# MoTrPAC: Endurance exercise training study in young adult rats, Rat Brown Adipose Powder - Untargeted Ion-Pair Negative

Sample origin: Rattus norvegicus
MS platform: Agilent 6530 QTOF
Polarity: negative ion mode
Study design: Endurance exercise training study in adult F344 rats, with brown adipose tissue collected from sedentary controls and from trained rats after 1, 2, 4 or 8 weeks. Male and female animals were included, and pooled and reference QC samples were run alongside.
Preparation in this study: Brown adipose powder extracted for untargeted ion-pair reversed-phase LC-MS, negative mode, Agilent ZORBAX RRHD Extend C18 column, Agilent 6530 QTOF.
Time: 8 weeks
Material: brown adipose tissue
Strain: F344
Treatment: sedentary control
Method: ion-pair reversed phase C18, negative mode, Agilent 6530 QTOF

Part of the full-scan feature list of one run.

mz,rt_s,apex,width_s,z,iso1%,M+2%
310.203,19,1.3e4,6,1,22,-
582.996,63,1.9e5,8,-,-,-
403.011,63,1.7e5,8,1,12,9
500.991,63,1.7e5,8,1,13,17
665.001,63,1.4e5,10,-,-,-
762.981,63,1.3e5,8,-,-,-
485.016,63,1.3e5,11,-,-,-
942.965,63,6.3e4,8,-,-,-
764.981,63,3.7e4,9,-,-,-
681.979,63,3.3e4,8,-,-,-
667.001,63,3.0e4,10,-,-,-
478.997,63,2.3e4,6,-,-,-
1124.951,63,1.6e4,7,-,-,-
487.016,63,1.3e4,10,-,-,-
658.981,63,1.3e4,6,-,-,-
860.961,65,9.8e4,10,1,23,34
322.009,65,1.3e4,8,-,-,-
598.971,66,2.0e5,8,1,16,26
418.986,66,1.7e5,8,1,11,17
696.951,66,1.7e5,8,1,17,32
614.945,66,1.5e5,8,1,17,31
778.956,66,1.5e5,8,1,20,36
516.965,66,1.4e5,8,1,14,26
794.931,66,1.2e5,8,1,21,44
712.925,66,1.0e5,8,1,19,41
876.936,66,9.7e4,8,1,26,41
434.960,66,9.7e4,8,1,11,21
336.981,66,8.0e4,8,1,10,16
958.941,66,7.8e4,8,1,28,40
974.916,66,7.4e4,7,1,27,47
892.911,66,7.3e4,7,1,23,51
810.905,66,6.3e4,7,1,20,49
532.940,66,6.2e4,8,1,16,32
156.995,66,6.1e4,8,1,5,9
1056.921,66,5.8e4,8,1,35,48
630.920,66,5.7e4,7,1,13,38
1040.946,66,5.1e4,8,1,36,48
990.891,66,4.4e4,6,1,24,61
239.001,66,4.4e4,8,1,8,8
1072.896,66,4.3e4,6,-,-,-
1138.926,66,4.1e4,8,1,39,54
1154.902,66,3.7e4,7,1,45,61
728.901,66,3.4e4,6,1,17,49
908.886,66,3.1e4,6,-,-,-
1122.950,66,3.0e4,8,-,-,-
1170.880,66,2.6e4,6,-,-,-
1074.896,66,2.6e4,7,-,-,-
944.966,66,2.4e4,7,-,-,-
450.935,66,2.2e4,8,-,-,-
1088.872,66,2.1e4,6,-,-,-
352.955,66,2.1e4,7,-,-,-
910.885,66,1.9e4,6,-,-,-
826.881,66,1.7e4,6,-,-,-
548.916,66,1.3e4,6,-,-,-
1008.864,66,1.1e4,6,-,-,-
1006.869,67,1.9e4,6,-,-,-
141.021,68,3.2e5,8,1,5,1
680.976,68,1.7e5,8,-,-,-
321.006,68,1.3e5,8,-,-,-
223.026,68,7.1e4,8,-,-,-
59.016,68,6.2e4,11,-,-,-
738.935,70,1.4e4,4,-,-,-
220.119,72,1.2e5,4,-,-,-
146.083,72,4.7e4,4,-,-,-
145.062,73,7.1e4,4,1,8,-
316.117,73,5.0e4,5,1,13,-
285.113,73,3.4e4,3,-,-,-
242.080,73,2.5e4,5,-,-,-
477.222,73,2.1e4,4,-,-,-
179.056,73,1.9e4,4,1,9,-
214.049,73,1.8e4,4,1,5,-
104.036,73,1.6e4,4,-,-,-
381.111,74,1.4e5,6,1,13,6
410.128,74,1.2e5,3,1,16,11
792.245,74,3.5e4,3,-,-,-
667.231,74,3.1e4,3,-,-,-
917.261,74,2.2e4,3,-,-,-
402.166,74,1.7e4,4,-,-,-
535.143,74,1.4e4,3,-,-,-
631.138,75,7.2e4,6,-,-,-
660.157,75,5.2e4,4,1,18,19
785.172,75,3.4e4,4,1,24,-
910.187,75,3.3e4,3,1,26,-
506.123,75,3.0e4,7,-,-,-
1035.201,75,3.0e4,3,1,31,32
1160.216,75,2.2e4,3,-,-,-
589.093,75,1.6e4,4,1,18,19
763.226,75,1.4e4,4,-,-,-
124.008,76,4.1e5,8,1,3,4
249.023,76,2.4e5,6,1,6,11
499.052,76,2.1e5,5,1,13,19
874.096,76,1.6e5,4,1,26,40
749.081,76,1.5e5,4,1,21,32
624.067,76,1.3e5,4,1,18,26
999.110,76,1.1e5,4,1,31,43
1124.124,76,9.1e4,4,1,36,50
756.154,76,6.7e4,4,-,-,-
1131.196,76,5.3e4,4,-,-,-
881.167,76,5.3e4,4,-,-,-
1006.182,76,4.7e4,4,-,-,-
79.958,76,3.2e4,8,-,-,-
1133.195,76,2.3e4,4,1,34,20
1008.179,76,1.6e4,4,1,31,17
839.122,76,1.6e4,4,1,30,30
883.165,76,1.6e4,4,-,-,-
964.136,76,1.6e4,4,1,30,37
758.152,76,1.5e4,4,-,-,-
633.136,76,1.3e4,5,-,-,-
1089.151,76,1.2e4,4,-,-,-
741.145,76,1.1e4,5,1,28,-
866.159,76,1.1e4,3,1,31,-
1005.165,77,3.4e4,4,-,-,-
1130.179,77,3.0e4,4,-,-,-
374.037,77,2.1e4,6,1,12,15
364.092,77,1.4e4,7,1,18,-
1137.249,77,1.4e4,4,-,-,-
630.122,78,1.1e5,4,-,-,-
505.107,78,8.4e4,4,-,-,-
880.151,78,6.4e4,4,-,-,-
755.136,78,5.9e4,4,-,-,-
886.206,78,4.5e4,3,1,56,-
637.191,78,2.1e4,4,-,-,-
762.207,78,1.8e4,4,-,-,-
1012.235,78,1.6e4,4,-,-,-
636.176,79,4.9e4,4,-,-,-
511.161,79,3.1e4,4,1,19,9
892.259,79,2.1e4,4,1,47,-
761.190,79,2.0e4,4,-,-,-
380.092,79,1.7e4,5,-,-,-
387.165,79,1.2e4,4,-,-,-
466.124,79,1.1e4,6,1,13,-
452.138,80,6.1e4,4,1,16,9
367.106,80,4.2e4,4,1,14,-
88.041,80,2.9e4,5,1,4,-
130.063,80,2.8e4,5,-,-,-
397.117,80,2.4e4,4,-,-,-
427.127,80,1.5e4,4,-,-,-
708.222,80,1.3e4,4,-,-,-
1045.009,81,1.7e4,6,1,27,-
353.096,82,2.0e4,4,-,-,-
228.082,82,2.0e4,3,-,-,-
125.018,82,1.9e4,4,-,-,-
980.017,84,3.6e5,4,1,23,4
982.991,84,5.0e4,4,1,22,-
1051.946,84,2.0e4,4,1,34,-
1037.930,84,1.8e4,4,1,36,-
369.100,84,1.1e4,4,-,-,-
955.971,84,1.1e4,4,-,-,-
116.072,85,3.5e4,7,1,7,-
140.012,85,3.4e4,5,-,-,-
242.079,85,2.1e4,8,-,-,-
78.960,85,1.4e4,8,-,-,-
323.078,85,1.3e4,4,-,-,-
279.074,85,1.1e4,11,1,19,-
303.013,97,1.1e4,9,1,21,-
111.020,103,1.5e4,8,-,-,-
148.044,108,2.2e4,8,1,8,-
230.047,108,1.5e4,9,1,13,-
319.077,108,1.3e4,7,-,-,-
306.034,109,1.7e4,10,1,13,-
388.037,109,1.2e4,11,1,25,-
226.084,110,1.1e4,12,-,-,-
234.976,116,1.8e4,32,-,-,-
217.004,118,3.5e4,21,1,8,-
299.007,119,1.8e4,18,1,13,-
141.017,121,1.7e4,25,-,-,-
381.010,123,1.7e4,18,1,18,-
463.013,123,1.3e4,17,-,-,-
374.993,124,1.1e4,20,-,-,-
180.067,131,3.9e4,9,1,14,-
283.164,132,2.2e4,7,-,-,-
333.144,132,2.1e4,8,1,18,-
383.126,132,1.3e4,8,-,-,-
151.027,135,3.6e4,14,1,10,-
447.172,141,1.2e4,11,-,-,-
436.242,143,3.5e4,7,1,19,-
289.184,143,2.3e4,7,1,8,-
365.169,143,2.1e4,11,-,-,-
583.300,143,2.0e4,7,1,33,-
512.227,143,2.0e4,9,1,22,-
448.195,143,1.7e4,7,1,26,43
601.271,143,1.3e4,6,1,37,37
459.126,143,1.1e4,11,-,-,-
283.164,144,6.5e4,7,1,17,-
243.062,144,6.2e4,12,1,12,-
374.157,144,5.7e4,8,1,22,-
130.088,144,3.9e4,9,1,7,-
430.223,144,3.1e4,7,1,23,4
359.150,144,2.6e4,9,1,22,-
589.319,144,1.9e4,7,1,27,-
518.246,144,1.6e4,9,1,19,-
377.123,144,1.5e4,9,1,18,38
442.261,144,1.4e4,7,1,13,-
396.139,144,1.3e4,10,1,22,-
530.199,144,1.2e4,8,1,27,44
212.091,145,1.9e4,22,1,12,-
441.153,145,1.8e4,11,1,22,-
288.077,146,2.1e4,23,1,14,-
130.945,146,1.8e4,16,1,12,-
116.929,147,1.1e5,16,-,-,-
117.929,147,1.3e4,15,-,-,-
370.080,148,1.6e4,26,-,-,-
299.006,153,1.2e4,20,-,-,-
217.003,154,2.4e4,26,-,-,-
381.010,155,1.3e4,17,1,15,-
234.976,156,1.4e4,24,1,10,-
980.017,203,3.5e5,4,1,22,5
1037.930,203,1.3e5,4,1,30,10
1051.946,203,2.2e4,4,1,31,-
982.993,203,1.3e4,4,-,-,-
1079.940,203,1.2e4,4,1,31,-
966.000,203,1.2e4,4,1,24,-
267.074,218,1.6e4,8,1,19,-
146.046,222,3.5e4,11,1,8,-
183.971,224,1.5e4,7,1,12,-
245.972,225,1.6e4,8,1,19,-
331.047,225,1.6e4,8,1,17,4
315.081,226,2.9e4,10,-,-,-
116.929,231,3.2e4,14,1,13,-
267.074,231,1.4e4,7,1,13,-
158.939,251,1.4e4,27,1,16,-
217.003,252,2.0e4,26,1,9,-
167.022,264,2.2e4,8,1,8,-
183.016,265,1.5e4,10,1,10,-
217.003,274,1.7e4,71,-,-,-
322.061,281,1.1e4,10,1,14,-
164.072,282,1.9e4,6,1,10,-
351.133,282,1.2e4,5,1,22,-
547.122,298,5.8e4,11,1,20,6
605.036,298,1.7e4,11,1,29,11
428.027,298,1.5e4,11,1,18,-
487.100,299,4.9e4,11,1,19,4
569.103,299,1.2e4,11,1,20,-
425.081,310,3.8e4,8,1,40,14
445.053,319,9.5e4,9,1,13,-
291.989,319,1.3e4,94,-,-,-
234.976,320,1.3e4,65,-,-,-
679.194,320,1.1e4,7,1,31,-
980.018,322,4.6e5,4,1,22,4
1037.931,322,7.1e4,4,1,31,11
1051.947,322,4.7e4,4,1,28,-
1079.941,322,2.0e4,4,1,32,-
966.000,322,1.4e4,4,1,23,-
955.971,322,1.2e4,4,-,-,-
333.059,323,4.0e4,5,1,13,-
273.038,333,1.3e5,5,1,8,3
547.084,333,9.0e4,4,1,16,-
372.964,333,3.5e4,5,1,24,-
569.066,333,2.0e4,5,1,13,-
843.111,333,1.6e4,4,-,-,-
355.041,333,1.4e4,7,-,-,-
599.995,333,1.1e4,5,1,20,-
158.939,337,1.9e4,76,-,-,-
173.010,342,7.1e4,6,1,10,-
142.999,342,2.9e4,7,1,8,-
435.959,342,2.5e4,7,1,18,-
347.026,342,2.0e4,6,1,16,-
112.988,342,1.1e4,7,-,-,-
134.047,343,8.2e4,6,1,10,-
440.106,343,7.8e4,5,1,19,4
326.111,343,5.9e4,6,1,13,3
266.090,343,2.9e4,6,1,15,-
511.029,343,2.7e4,6,1,26,10
439.044,343,2.0e4,7,1,19,-
129.020,343,1.7e4,6,-,-,-
493.018,343,1.5e4,6,1,24,-
586.098,343,1.4e4,4,1,31,-
99.009,343,1.2e4,6,-,-,-
533.187,343,1.1e4,4,1,29,-
310.203,353,2.0e4,5,1,20,-
59.015,353,1.9e4,5,-,-,-
245.045,355,8.0e4,5,1,8,3
491.095,355,1.9e4,4,-,-,-
344.970,355,1.6e4,4,-,-,-
465.970,356,1.2e4,4,1,27,-
639.766,357,3.5e4,3,-,-,-
298.025,357,3.2e4,6,1,11,8
191.021,357,2.5e4,7,1,8,4
541.789,357,2.2e4,3,-,-,-
443.813,357,1.6e4,3,-,-,-
582.068,357,1.2e4,5,1,15,-
194.948,358,9.1e4,6,-,-,-
176.937,358,4.2e4,6,-,-,-
390.901,358,2.0e4,6,-,-,-
624.802,358,1.4e4,7,-,-,-
96.971,359,7.8e4,6,-,-,-
292.924,359,3.4e4,6,-,-,-
78.961,359,2.5e4,6,-,-,-
314.906,359,2.0e4,8,-,-,-
412.883,359,1.8e4,6,-,-,-
526.825,359,1.6e4,7,-,-,-
744.761,361,1.2e4,7,-,-,-
532.841,362,1.3e4,7,-,-,-
134.895,364,1.5e5,14,-,-,-
136.892,364,5.1e4,14,-,-,-
135.895,364,1.8e4,13,-,-,-
955.972,364,1.6e4,17,-,-,-
70.947,374,1.1e4,17,-,-,-
217.003,378,1.2e4,6,-,-,-
259.023,380,2.4e4,8,1,10,-
307.035,385,1.7e4,9,1,13,-
201.038,386,2.5e4,9,1,7,-
313.052,386,1.2e4,9,-,-,-
89.025,387,2.8e4,12,-,-,-
419.049,387,1.4e4,9,-,-,-
289.033,395,1.9e4,6,1,10,-
265.043,397,2.2e4,6,-,-,-
203.083,398,5.7e4,7,1,12,29
116.929,398,3.2e4,14,-,-,-
285.086,398,2.0e4,7,1,17,30
96.970,398,1.7e4,11,-,-,-
429.155,398,1.2e4,5,1,23,55
361.072,399,1.8e4,7,1,21,36
130.945,399,1.8e4,13,-,-,-
443.075,399,1.4e4,7,1,20,30
217.003,400,2.8e4,15,1,7,-
141.017,400,1.4e4,14,-,-,-
381.010,400,1.2e4,14,1,12,-
234.976,400,1.2e4,25,-,-,-
299.007,401,1.2e4,15,-,-,-
253.010,403,2.1e4,11,-,-,-
350.979,403,1.8e4,5,1,10,-
484.959,403,1.2e4,5,-,-,-
268.978,403,1.1e4,12,-,-,-
558.999,404,2.5e4,9,1,15,-
462.978,404,2.2e4,9,1,11,-
386.985,404,1.9e4,10,-,-,-
343.022,406,9.6e5,6,1,7,3
171.007,406,4.6e5,6,1,4,1
537.017,406,1.6e5,6,1,10,5
365.003,406,1.2e5,9,1,9,4
709.031,406,7.7e4,6,1,15,6
78.960,406,5.8e4,6,-,-,-
903.026,406,4.5e4,6,1,18,8
515.035,406,3.5e4,5,1,13,5
731.012,406,3.2e4,6,1,14,6
1091.005,406,2.5e4,6,1,31,14
897.009,406,2.1e4,6,1,18,8
1097.021,406,2.1e4,6,1,25,12
472.064,406,1.8e4,6,1,17,9
724.997,406,1.5e4,6,1,18,12
918.992,406,1.3e4,6,1,26,13
1069.023,406,1.2e4,4,1,27,-
570.955,406,1.2e4,6,1,21,-
634.993,406,1.2e4,6,1,12,9
286.948,406,1.1e4,10,-,-,-
1075.039,406,1.1e4,6,1,24,-
270.932,407,2.1e4,11,1,18,-
440.990,407,2.1e4,8,1,11,6
552.984,407,1.8e4,8,1,14,7
398.941,407,1.3e4,8,1,14,50
925.008,407,1.2e4,8,1,20,-
297.037,410,4.4e4,5,1,11,-
491.033,410,1.5e4,5,1,13,-
485.015,410,1.2e4,5,-,-,-
330.975,410,1.2e4,5,1,14,40
103.041,410,1.1e4,5,-,-,-
491.032,411,1.2e4,8,1,16,-
80.917,414,5.1e4,5,-,-,-
78.920,414,3.9e4,5,-,-,-
306.077,414,3.7e4,6,1,14,4
300.048,414,2.5e4,10,1,13,-
166.018,416,3.5e4,6,1,6,4
423.028,417,1.7e4,17,1,18,-
61.989,423,1.2e4,20,-,-,-
381.009,425,1.6e4,16,-,-,-
422.998,425,1.6e4,14,-,-,-
299.006,426,1.8e4,18,-,-,-
116.929,427,1.9e4,21,1,13,-
141.017,427,1.6e4,16,-,-,-
217.003,428,3.6e4,18,-,-,-
146.966,428,2.0e4,13,-,-,-
130.945,428,1.6e4,21,-,-,-
762.030,431,2.2e4,9,-,-,-
834.115,431,2.0e4,10,1,30,11
662.103,433,1.3e6,8,1,26,6
540.055,433,7.5e5,8,1,20,4
993.657,433,2.5e5,7,2,85,-
662.604,433,7.2e4,8,1,10,-
932.634,433,2.3e4,7,2,75,-
601.079,433,2.2e4,8,2,55,-
760.078,435,6.9e4,9,1,27,-
1004.648,435,3.1e4,9,2,90,-
725.098,435,2.7e4,10,1,29,9
612.069,435,1.9e4,9,2,39,-
980.017,436,4.1e5,4,1,23,6
982.991,436,1.4e5,4,1,20,3
744.105,436,5.2e4,10,1,26,8
684.084,436,4.7e4,10,1,26,7
1051.946,436,3.9e4,4,1,33,9
1037.931,436,2.6e4,4,1,33,-
955.972,436,2.6e4,4,1,22,30
562.036,436,2.5e4,10,1,19,6
720.054,436,1.3e4,6,-,-,-
763.031,436,1.1e4,9,1,30,-
644.039,437,1.8e4,6,1,23,-
747.080,437,1.7e4,6,1,25,8
985.153,440,2.4e4,6,1,35,13
1007.135,440,1.5e4,6,1,43,13
322.045,441,6.6e4,7,1,10,2
